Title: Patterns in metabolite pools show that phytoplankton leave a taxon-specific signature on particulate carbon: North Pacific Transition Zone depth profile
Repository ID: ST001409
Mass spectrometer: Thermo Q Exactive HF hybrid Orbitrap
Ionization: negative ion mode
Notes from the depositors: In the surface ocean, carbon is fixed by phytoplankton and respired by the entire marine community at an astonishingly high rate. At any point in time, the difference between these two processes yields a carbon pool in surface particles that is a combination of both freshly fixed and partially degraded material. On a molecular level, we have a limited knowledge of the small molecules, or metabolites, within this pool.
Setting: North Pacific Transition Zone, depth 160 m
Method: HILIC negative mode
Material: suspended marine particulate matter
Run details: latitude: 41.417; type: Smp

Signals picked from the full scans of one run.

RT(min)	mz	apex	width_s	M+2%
14.65	81.952	6.7e5	17	-
14.65	227.569	5.6e5	6	-
14.66	96.908	2.5e6	8	-
14.66	642.821	1.4e6	26	-
14.66	294.891	8.4e5	19	-
14.66	757.815	8.1e5	18	-
14.66	195.931	7.7e5	28	-
14.66	97.030	6.0e5	20	-
14.68	315.865	7.0e6	37	-
14.68	195.927	3.8e6	30	-
14.68	532.769	2.8e6	33	55
14.68	61.017	1.1e6	12	-
14.68	740.789	4.6e5	13	-
14.68	198.927	4.5e5	20	-
14.69	96.714	1.6e6	15	-
14.69	413.833	1.3e6	27	-
14.69	114.935	9.9e5	137	-
14.72	106.040	3.0e6	5	-
14.72	176.997	8.4e5	9	-
14.72	109.040	6.6e5	4	-
14.74	61.001	1.2e6	165	-
14.74	627.791	5.1e5	29	-
14.75	412.832	6.6e6	33	-
14.75	510.800	1.3e6	25	-
14.78	96.941	1.9e6	20	-
14.80	330.842	2.1e6	34	-
14.80	96.889	6.0e5	20	-
14.86	96.909	1.6e6	5	-
14.86	60.967	9.9e5	6	-
14.86	83.024	8.1e5	24	-
14.86	96.870	5.1e5	27	-
14.87	61.017	7.4e5	16	-
14.89	60.870	6.1e5	11	-
14.90	103.039	4.6e5	85	-
14.93	60.983	1.1e6	21	-
14.96	106.040	2.1e6	5	-
14.96	96.714	1.2e6	7	-
14.96	60.870	7.4e5	4	-
14.96	97.030	4.7e5	21	-
14.99	96.978	7.2e5	8	-
15.01	61.017	4.9e5	15	-
15.02	252.874	1.3e6	47	-
15.04	262.903	8.9e5	35	-
15.11	60.983	1.1e6	19	-
15.11	164.934	1.0e6	47	-
15.11	103.998	8.5e5	12	-
15.14	60.992	6.9e8	646	-
15.14	60.008	2.9e6	306	-
15.17	325.850	7.0e5	20	-
15.17	232.874	5.7e5	48	-
15.17	326.848	4.7e5	13	-
15.19	248.974	1.9e7	13	-
15.19	136.939	1.6e7	64	-
15.19	216.897	1.4e7	50	17
15.19	97.958	7.6e6	11	-
15.19	434.801	2.8e6	33	35
15.19	123.901	2.6e6	40	-
15.19	216.909	1.8e6	43	-
15.19	337.907	1.4e6	13	-
15.19	96.977	1.3e6	5	-
15.19	346.873	1.2e6	4	-
15.19	348.870	1.0e6	4	-
15.19	125.899	1.0e6	77	-
15.19	132.867	9.6e5	5	-
15.19	118.941	5.4e5	39	-
15.20	336.834	1.6e6	33	-
15.20	276.866	4.9e5	5	-
15.22	96.714	6.0e5	9	-
15.23	256.877	1.1e6	23	-
15.25	274.888	6.7e5	32	-
15.26	97.964	7.1e5	4	-
15.26	338.831	6.2e5	21	-
15.26	60.870	5.5e5	17	-
15.28	137.940	2.3e6	52	-
15.29	154.905	2.2e6	48	-
15.29	132.983	1.1e6	7	-
15.29	156.903	9.9e5	39	-
15.29	152.917	8.2e5	55	-
15.31	138.937	1.9e6	47	-
15.32	60.967	1.1e6	10	-
15.41	107.035	8.9e5	5	-
15.43	106.040	2.3e6	5	-
15.49	138.937	1.2e6	26	-
15.50	61.001	8.3e5	9	-
15.52	60.983	1.1e6	19	-
15.55	196.928	5.6e5	28	-
15.59	107.035	6.9e5	12	-
15.62	133.984	9.4e5	16	-
15.64	60.967	9.3e5	5	-
15.70	90.970	1.4e6	24	-
15.71	194.931	1.1e6	62	-
15.71	107.035	7.1e5	14	-
15.73	92.959	1.4e6	126	-
15.76	60.967	7.6e5	9	-
15.76	61.017	6.6e5	21	-
15.82	94.956	5.5e5	121	-
15.86	60.967	6.4e5	7	-
15.89	61.001	1.1e6	40	-
15.92	123.901	1.6e6	36	-
15.94	150.950	4.6e5	113	-
